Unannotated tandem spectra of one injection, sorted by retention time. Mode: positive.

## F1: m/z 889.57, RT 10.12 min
550.2531=100
532.2426=94
610.2738=75
504.2476=65
549.2481=59
560.2376=57
592.2632=55
551.2579=50
531.2395=50
609.2694=44
503.2438=43
559.2323=33
533.2455=33
516.2474=31
522.2626=29
611.2768=28
476.2152=26
591.2618=24

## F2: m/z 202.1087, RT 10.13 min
161.0821=100
120.0557=17
202.1090=15
179.0925=7
162.0868=5
79.0296=5
93.0452=5
121.0635=4
134.0712=3

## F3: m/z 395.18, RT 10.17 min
98.0968=100
311.1170=50
182.1538=15
64.0607=8
312.1195=6
57.0706=5
81.0703=4
145.1011=4
147.1170=4
95.0858=4
69.0704=3
159.1168=3
133.1012=3

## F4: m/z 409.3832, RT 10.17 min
95.0859=100
109.1014=73
137.1324=66
81.0704=57
121.1012=49
123.1167=43
135.1166=36
161.1318=36
149.1326=34
107.0859=34
69.0705=33
163.1479=29
147.1170=26
133.1011=22
111.1172=22
271.2425=20
83.0859=19
203.1794=19

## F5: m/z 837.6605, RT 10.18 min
837.6690=100
441.2814=36
81.0703=9
442.2841=5
515.4672=3
462.6856=2
564.9633=2
333.1480=2
353.3811=2
62.0337=2

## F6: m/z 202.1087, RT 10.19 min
161.0820=100
202.1089=15
120.0558=15
162.0886=6
79.0295=6
179.0923=5
93.0451=5
119.0604=4
121.0636=4
134.0714=4
175.0976=3
159.1168=3

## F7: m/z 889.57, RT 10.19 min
532.2427=100
550.2535=88
504.2482=77
610.2733=71
560.2366=61
549.2484=58
531.2382=55
592.2633=55
503.2426=48
551.2574=45
609.2712=38
64.0391=38
533.2474=36
611.2704=35
559.2338=34
522.2616=32
516.2481=29
593.2661=27

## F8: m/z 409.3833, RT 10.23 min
95.0858=100
109.1013=87
81.0703=52
137.1323=47
123.1169=43
149.1324=36
121.1012=34
107.0858=32
135.1168=31
163.1479=29
69.0704=24
191.1793=20
161.1321=20
147.1166=18
83.0858=17
177.1637=16
203.1791=15
133.1008=15

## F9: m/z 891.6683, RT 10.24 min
317.2085=100
611.4279=66
597.4491=55
891.6613=47
612.4285=21
64.0557=17
598.4542=17
318.2121=10
64.0595=10
95.0857=4
81.0702=4
663.3833=4
611.3359=3

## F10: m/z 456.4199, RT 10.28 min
456.4201=100
81.0703=24
60.0451=15
95.0859=7
93.0702=6
107.0853=6
133.1013=5
109.1016=4
57.0706=4
71.0861=4
147.1169=4
135.1171=4
121.1013=4
161.1328=3
397.3844=3
69.0704=3
105.0700=3
85.1017=3

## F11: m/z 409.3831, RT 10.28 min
95.0859=100
109.1015=76
137.1325=57
81.0704=55
123.1169=43
149.1324=40
121.1013=40
135.1169=34
107.0858=33
163.1481=26
69.0705=25
147.1168=21
191.1794=20
161.1326=19
133.1012=16
203.1795=16
231.2105=16
175.1481=15

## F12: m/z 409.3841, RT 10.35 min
95.0860=100
109.1016=72
81.0705=63
137.1327=57
123.1171=48
135.1170=38
149.1328=37
121.1016=36
69.0705=25
107.0859=25
163.1480=24
161.1321=18
119.0856=17
147.1166=16
133.1017=16
191.1797=14
83.0861=13
189.1641=13

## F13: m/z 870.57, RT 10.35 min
533.2559=100
593.2769=61
592.2691=35
459.2185=16
519.2399=9
460.2252=7
531.2404=5
492.2533=4
532.2468=4
461.2333=3

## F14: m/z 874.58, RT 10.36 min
534.2579=100
535.2609=94
594.2772=82
595.2814=68
593.2719=39
533.2544=34
536.2640=22
461.2259=17
596.2851=16
460.2213=15
462.2337=10
592.2690=7
521.2473=6
520.2402=6
459.2166=6
493.2528=4
463.2427=4
567.2853=3

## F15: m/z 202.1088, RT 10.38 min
161.0822=100
120.0559=15
202.1089=12
179.0928=6
162.0873=5
93.0453=4
121.0638=4
134.0714=4
79.0296=4
119.0607=3

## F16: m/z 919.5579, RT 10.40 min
608.2629=100
549.2509=66
607.2557=56
547.2346=39
535.2343=37
475.2110=31
581.2420=29
579.2617=23
548.2383=18
567.2220=18
609.2704=18
519.2451=17
593.2435=16
550.2595=16
536.2372=15
565.2451=15
476.2170=14
580.2542=13

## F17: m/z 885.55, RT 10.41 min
547.2343=100
549.2505=45
608.2625=44
607.2551=35
548.2383=28
535.2319=20
475.2085=19
575.2289=15
519.2408=15
503.2426=11
501.2314=10
546.2278=10
476.2169=9
531.2426=8
69.0704=8
533.2159=7
579.2606=7
529.2262=6

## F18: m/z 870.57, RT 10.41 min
533.2546=100
593.2755=60
592.2677=35
459.2174=17
519.2387=8
460.2241=8
531.2393=6
532.2456=5
492.2518=4
461.2316=3
534.2574=3

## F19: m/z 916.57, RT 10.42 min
549.2497=100
577.2454=62
550.2536=61
609.2699=59
531.2399=43
610.2742=32
578.2480=32
532.2443=31
591.2602=30
592.2648=23
637.2642=23
608.2609=23
638.2695=18
533.2556=15
476.2186=15
475.2118=15
535.2347=13
63.9820=13

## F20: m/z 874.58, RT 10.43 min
534.2581=100
535.2614=96
594.2776=84
595.2817=72
593.2729=37
533.2548=37
536.2642=23
596.2845=18
461.2266=18
460.2214=17
462.2341=9
592.2691=7
459.2173=6
521.2462=6
520.2410=6
493.2550=5
463.2388=4
69.0698=3

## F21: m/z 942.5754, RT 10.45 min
592.2677=100
531.2400=99
533.2580=98
519.2420=88
459.2193=85
608.2653=58
591.2608=50
460.2261=48
535.2328=40
532.2479=37
547.2354=37
475.2118=32
579.2158=30
593.2705=30
549.2516=27
520.2439=24
607.2522=23
505.2233=22

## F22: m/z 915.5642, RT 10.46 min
549.2502=100
609.2712=59
577.2454=57
531.2396=39
591.2610=31
550.2537=26
637.2670=24
608.2639=23
610.2745=16
578.2482=15
475.2128=14
592.2655=13
532.2438=12
548.2432=12
535.2337=12
503.2479=11
476.2185=10
533.2604=8

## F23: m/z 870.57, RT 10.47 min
533.2549=100
593.2759=59
592.2681=34
459.2177=17
519.2386=8
460.2243=7
531.2397=6
532.2457=4
492.2520=4
461.2324=3

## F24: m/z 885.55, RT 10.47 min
547.2340=100
608.2622=44
549.2501=39
607.2554=38
548.2387=29
475.2072=17
535.2327=16
519.2437=14
501.2325=12
575.2286=12
546.2268=12
503.2409=8
531.2432=8
606.2466=8
579.2608=7
69.0705=7
477.2272=7
476.2181=7

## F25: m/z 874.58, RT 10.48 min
534.2582=100
535.2613=97
594.2776=80
595.2817=70
593.2729=37
533.2548=34
536.2642=26
596.2842=20
461.2267=17
460.2220=16
462.2328=9
459.2181=7
521.2456=7
592.2676=6
520.2415=6
493.2547=5
492.2514=3
463.2391=3

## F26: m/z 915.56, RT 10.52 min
549.2496=100
577.2449=60
609.2703=54
531.2397=27
550.2529=23
637.2635=23
608.2632=21
591.2604=21
578.2478=15
610.2733=13
535.2324=11
475.2126=10
548.2387=10
503.2477=10
532.2456=9
476.2170=9
592.2679=8
533.2585=8

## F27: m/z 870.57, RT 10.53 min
533.2546=100
593.2755=62
592.2678=36
459.2176=16
519.2384=8
460.2239=7
531.2391=5
532.2458=4
492.2518=4
461.2319=3

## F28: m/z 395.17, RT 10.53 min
98.0967=100
311.1168=47
182.1538=15
312.1204=6
99.1000=5
395.1743=4
81.0702=4
57.0705=4
95.0856=3

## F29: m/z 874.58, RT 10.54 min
534.2578=100
535.2610=97
594.2772=81
595.2812=70
593.2728=35
533.2548=34
536.2641=24
461.2258=17
596.2842=16
460.2211=16
462.2316=8
521.2468=6
592.2684=6
459.2167=6
520.2424=5
493.2542=4
566.2908=3
463.2410=3

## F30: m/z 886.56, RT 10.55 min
549.2499=100
531.2397=73
608.2625=66
547.2333=65
548.2383=52
503.2498=44
609.2695=44
559.2366=38
475.2108=37
591.2592=33
550.2539=26
535.2322=23
607.2516=22
515.2502=20
521.2609=19
519.2437=19
477.2301=17
485.2318=16

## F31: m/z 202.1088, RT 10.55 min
161.0822=100
120.0558=16
202.1090=12
179.0926=7
162.0872=7
93.0451=5
134.0713=5
121.0636=5
79.0296=4
114.9564=4

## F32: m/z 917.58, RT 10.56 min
565.2450=100
579.2609=87
503.2444=82
580.2658=32
521.2552=26
566.2473=25
465.2289=23
504.2482=23
552.2747=22
547.2323=17
639.2811=14
607.2560=14
480.2506=12
550.2542=11
535.2758=10
549.2512=9
578.2477=9
64.0403=9

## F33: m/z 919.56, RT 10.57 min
566.2483=100
504.2487=92
503.2455=87
518.2311=82
580.2648=80
565.2440=65
491.2483=54
563.2676=50
579.2606=47
608.2611=46
549.2502=45
475.2125=40
535.2380=32
420.2304=31
581.2698=31
607.2576=30
505.2527=26
567.2532=26

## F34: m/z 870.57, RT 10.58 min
533.2552=100
593.2762=64
592.2682=36
459.2179=17
519.2385=8
460.2247=6
531.2400=6
532.2462=5
492.2528=3
461.2339=3
591.2608=3
520.2448=3

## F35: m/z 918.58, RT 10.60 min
565.2443=100
503.2444=100
579.2603=74
566.2480=54
504.2476=51
580.2637=50
521.2548=35
547.2335=29
552.2747=27
465.2290=26
548.2385=19
607.2505=19
480.2530=16
522.2596=15
535.2642=13
553.2784=12
518.2288=12
608.2540=12

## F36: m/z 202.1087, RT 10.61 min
161.0821=100
120.0558=19
202.1086=14
79.0294=6
162.0863=6
93.0453=6
179.0925=5
121.0635=5
134.0712=4
95.0607=3
145.1012=3

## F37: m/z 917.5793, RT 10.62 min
565.2451=100
503.2444=95
579.2609=81
521.2559=35
547.2335=30
580.2645=29
552.2738=27
504.2485=25
566.2491=24
465.2293=19
607.2548=18
480.2521=13
535.2739=10
606.2465=10
548.2401=9
64.0345=9
477.2664=8
522.2601=8

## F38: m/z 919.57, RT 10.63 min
504.2479=100
566.2476=85
503.2445=82
531.2395=76
580.2631=63
565.2422=41
559.2341=37
579.2620=31
591.2613=31
567.2503=30
548.2366=30
522.2585=30
505.2515=28
581.2676=26
553.2762=25
515.2457=22
521.2545=21
552.2715=21

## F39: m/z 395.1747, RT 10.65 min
98.0967=100
311.1171=58
182.1540=16
64.0197=11
312.1203=5
57.0704=5
81.0703=4
159.1169=4
99.1002=4

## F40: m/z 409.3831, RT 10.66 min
95.0859=100
109.1014=77
81.0704=55
137.1323=44
121.1013=42
123.1167=42
149.1323=41
163.1480=40
135.1167=35
69.0703=29
271.2426=22
107.0858=20
111.1174=19
203.1788=12
161.1327=12
133.1011=11
257.2276=10
93.0704=8

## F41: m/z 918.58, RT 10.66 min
503.2436=100
565.2440=87
579.2599=66
504.2469=49
566.2467=41
580.2641=39
521.2548=34
531.2388=32
552.2725=29
547.2330=27
465.2280=24
607.2531=23
522.2590=16
559.2344=16
548.2394=16
553.2756=14
591.2606=13
480.2511=13

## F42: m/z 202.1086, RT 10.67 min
161.0820=100
120.0557=17
202.1086=15
162.0863=6
179.0924=6
93.0449=6
134.0718=4
79.0296=4
121.0634=4
159.1166=4
175.0976=3
119.0606=3

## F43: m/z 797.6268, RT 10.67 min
353.2447=100
637.5165=43
481.3281=15
638.5177=14
354.2477=12
495.3423=11
455.3110=10
513.3530=10
411.2874=10
765.5921=9
427.3190=9
766.5987=4
514.3571=4
95.0856=3
133.1008=3
695.5603=3
369.1669=3

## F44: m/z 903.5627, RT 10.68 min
460.2253=100
492.2527=67
519.2389=57
461.2303=32
520.2452=31
505.2210=31
459.2172=23
825.5315=23
635.2863=22
547.2726=20
533.2545=20
493.2565=16
593.2750=15
606.2851=14
473.2337=14
575.2661=11
826.5340=11
548.2797=10

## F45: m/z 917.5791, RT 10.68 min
503.2440=100
565.2447=93
579.2601=74
547.2343=33
521.2548=31
552.2728=29
580.2654=26
504.2477=22
566.2481=20
465.2285=19
607.2536=18
480.2509=15
548.2385=11
606.2473=11
477.2682=9
491.2052=7
479.2439=7
520.2468=7

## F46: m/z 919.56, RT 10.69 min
531.2386=100
503.2440=63
559.2329=56
504.2482=55
591.2603=50
580.2632=35
566.2473=34
532.2412=28
515.2433=28
64.0381=25
476.2594=22
485.2319=22
565.2448=21
553.2764=18
522.2588=18
567.2518=17
579.2610=15
513.2283=15

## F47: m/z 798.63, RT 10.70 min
481.3289=100
353.2449=73
766.6042=72
765.5977=71
482.3329=50
637.5155=30
638.5200=29
354.2480=27
495.3469=24
571.4290=20
455.3128=16
496.3473=16
397.2699=12
456.3140=12
767.6017=12
639.5273=5
121.1017=5
399.2874=4

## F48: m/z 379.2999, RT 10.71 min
187.1479=100
161.1322=30
159.1165=24
171.1171=21
379.2992=21
173.1327=20
145.1008=19
121.1010=18
107.0857=18
95.0860=16
85.0652=16
119.0857=15
133.1012=15
361.2883=14
109.1013=13
135.1167=12
105.0700=12
147.1168=11

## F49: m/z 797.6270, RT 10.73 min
481.3286=100
765.6000=81
766.6040=33
495.3444=31
353.2449=22
63.9842=19
482.3312=18
455.3138=15
397.2717=12
637.5165=9
496.3460=7
383.2545=5
681.5358=5
456.3173=4

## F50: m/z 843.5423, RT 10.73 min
503.2443=100
565.2440=33
521.2546=29
504.2478=23
491.2069=9
566.2479=8
522.2573=6
477.2628=5
492.2132=4
537.2451=4
69.0705=3

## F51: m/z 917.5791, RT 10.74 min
503.2438=100
565.2443=86
579.2606=67
521.2534=27
552.2735=27
547.2352=27
580.2650=21
504.2474=19
465.2299=17
566.2466=17
607.2541=17
606.2429=12
480.2500=11
477.2620=10
553.2735=8
501.2278=7
639.2765=4
548.2350=4

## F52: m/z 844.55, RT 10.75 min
503.2440=100
504.2470=63
521.2549=32
565.2448=31
566.2472=22
522.2581=17
492.2107=9
64.0361=8
505.2520=7
491.2050=6
537.2488=5
477.2654=4
538.2502=4
567.2489=4
69.0704=4
475.2494=3
478.2673=3

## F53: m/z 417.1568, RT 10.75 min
417.1569=100
98.0967=21
151.0752=19
182.1540=9
150.0673=7
191.1058=3
336.1698=3
385.2380=2
232.1624=2
98.0018=2

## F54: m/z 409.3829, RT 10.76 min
95.0859=100
109.1014=80
149.1324=44
137.1322=44
81.0703=43
123.1168=42
107.0861=34
135.1165=29
121.1011=28
161.1325=25
163.1484=25
69.0704=21
191.1792=20
133.1013=17
83.0857=16
111.1171=16
203.1787=16
177.1634=16

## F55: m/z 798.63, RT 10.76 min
481.3293=100
766.6034=67
765.6003=59
482.3310=48
64.0244=41
495.3436=28
496.3448=19
455.3120=18
767.6010=17
397.2707=13
353.2442=6
483.3333=5
681.5366=4
456.3152=4
121.1011=4
571.4365=4
766.4794=3
765.4698=3

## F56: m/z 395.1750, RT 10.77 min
98.0968=100
311.1172=52
182.1541=15
312.1210=5
99.1001=4
57.0705=3

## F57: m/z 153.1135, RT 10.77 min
153.1133=100
112.0873=82
136.0869=63
111.0919=35
95.0608=30
70.0658=15
110.0716=14
111.0801=13
71.0611=13
109.0762=11
97.0763=11
68.0499=10
85.0763=9
59.0610=9
56.0501=7
94.0652=6
126.1023=6
125.0600=6

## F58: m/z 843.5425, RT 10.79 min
503.2439=100
565.2442=32
521.2544=30
504.2471=24
566.2474=9
491.2063=8
522.2580=7
492.2128=7
537.2498=6
477.2650=5

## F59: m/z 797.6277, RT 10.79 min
481.3285=100
765.5994=82
495.3458=42
766.5957=27
482.3286=20
353.2455=10
369.1682=10
455.3123=9
797.6186=7
591.2809=6
264.9453=6
81.0702=6
637.5152=5
743.4291=5
149.1341=5
58.0659=4

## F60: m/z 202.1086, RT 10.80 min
161.0820=100
120.0556=19
202.1088=13
179.0928=7
162.0872=5
93.0450=5
79.0294=5
121.0638=4
134.0712=3

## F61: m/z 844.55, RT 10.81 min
503.2444=100
504.2477=66
565.2447=31
521.2551=30
566.2478=24
522.2587=19
491.2065=9
492.2120=8
505.2521=7
537.2492=6
477.2675=5
69.0706=4

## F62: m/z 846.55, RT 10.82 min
504.2472=100
505.2509=89
503.2443=38
567.2515=32
522.2586=30
566.2482=29
523.2617=26
506.2540=20
493.2119=10
521.2523=10
492.2099=9
565.2474=8
568.2557=7
478.2708=7
539.2543=6
69.0704=5
538.2501=4
479.2708=4

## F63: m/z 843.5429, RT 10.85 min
503.2441=100
565.2444=35
521.2548=28
504.2474=23
566.2479=9
491.2060=8
522.2584=6
537.2493=6
492.2123=5
477.2653=5

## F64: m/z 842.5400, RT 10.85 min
503.2444=100
565.2448=35
521.2549=29
491.2067=9
537.2499=6
501.2285=5
477.2658=5
492.2136=4
493.2611=3

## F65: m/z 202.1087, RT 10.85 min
161.0820=100
120.0558=16
202.1087=12
162.0867=7
179.0923=6
93.0450=6
79.0297=6
121.0640=4
119.0604=3
134.0712=3

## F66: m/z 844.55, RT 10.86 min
503.2440=100
504.2474=65
565.2443=32
521.2548=28
566.2477=22
522.2575=19
491.2059=8
505.2519=8
492.2109=7
477.2647=6
537.2501=6
538.2535=4
69.0704=4
478.2705=3
567.2490=3
523.2645=3

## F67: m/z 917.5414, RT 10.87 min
552.2363=100
517.2237=74
553.2401=50
518.2272=44
551.2317=31
535.2327=26
579.2215=26
561.2106=25
536.2365=23
580.2269=18
562.2144=18
621.2286=16
507.2408=13
480.2117=11
508.2446=11
479.2074=10
69.0705=9
519.2227=9

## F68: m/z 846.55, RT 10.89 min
504.2473=100
505.2505=91
503.2440=37
566.2477=31
567.2511=30
523.2614=29
522.2581=28
506.2534=16
492.2093=10
521.2551=10
565.2468=9
493.2119=9
568.2554=8
524.2651=6
69.0704=5
539.2553=5
478.2657=4
479.2674=4

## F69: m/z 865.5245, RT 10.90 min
587.2266=100
499.2469=57
514.1973=42
543.2347=24
588.2268=24
559.2327=13
500.2499=13
515.2437=10
544.2363=5
437.2306=5
95.0860=4
159.1174=3

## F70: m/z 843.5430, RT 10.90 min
503.2439=100
565.2445=33
521.2547=28
504.2473=24
566.2467=8
491.2057=7
522.2582=7
537.2509=6
492.2121=6
477.2651=6

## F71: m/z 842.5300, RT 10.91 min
503.2440=100
565.2443=37
521.2545=31
491.2066=9
501.2282=6
537.2499=6
477.2662=5
492.2127=4

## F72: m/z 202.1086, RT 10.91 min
161.0821=100
120.0557=17
202.1089=14
162.0869=6
79.0295=6
179.0929=5
93.0449=5
121.0635=4
119.0604=3

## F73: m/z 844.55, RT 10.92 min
503.2446=100
504.2479=58
565.2450=31
521.2549=31
566.2481=21
522.2582=18
492.2117=8
505.2524=7
491.2053=7
537.2502=6
477.2654=6
69.0704=4
567.2510=4

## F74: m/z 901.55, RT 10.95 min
545.2185=100
573.2135=29
517.2235=28
529.2241=24
499.2130=24
546.2220=23
605.2404=13
530.2256=8
555.2030=8
574.2139=7
535.2377=7
518.2253=7
563.2302=6
527.2084=5
606.2421=5
501.2261=5
69.0704=4
500.2114=4

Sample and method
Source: Euphorbiaceae
Mass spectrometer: Q-Exactive Plus
Preparation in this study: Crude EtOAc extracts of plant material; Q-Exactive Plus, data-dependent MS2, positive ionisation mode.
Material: plant crude extract
Extract: ethyl acetate
Setting: New Caledonia
Method: Q-Exactive Plus, ddMS2, positive mode
Data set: New Caledonian Euphorbiaceae part1
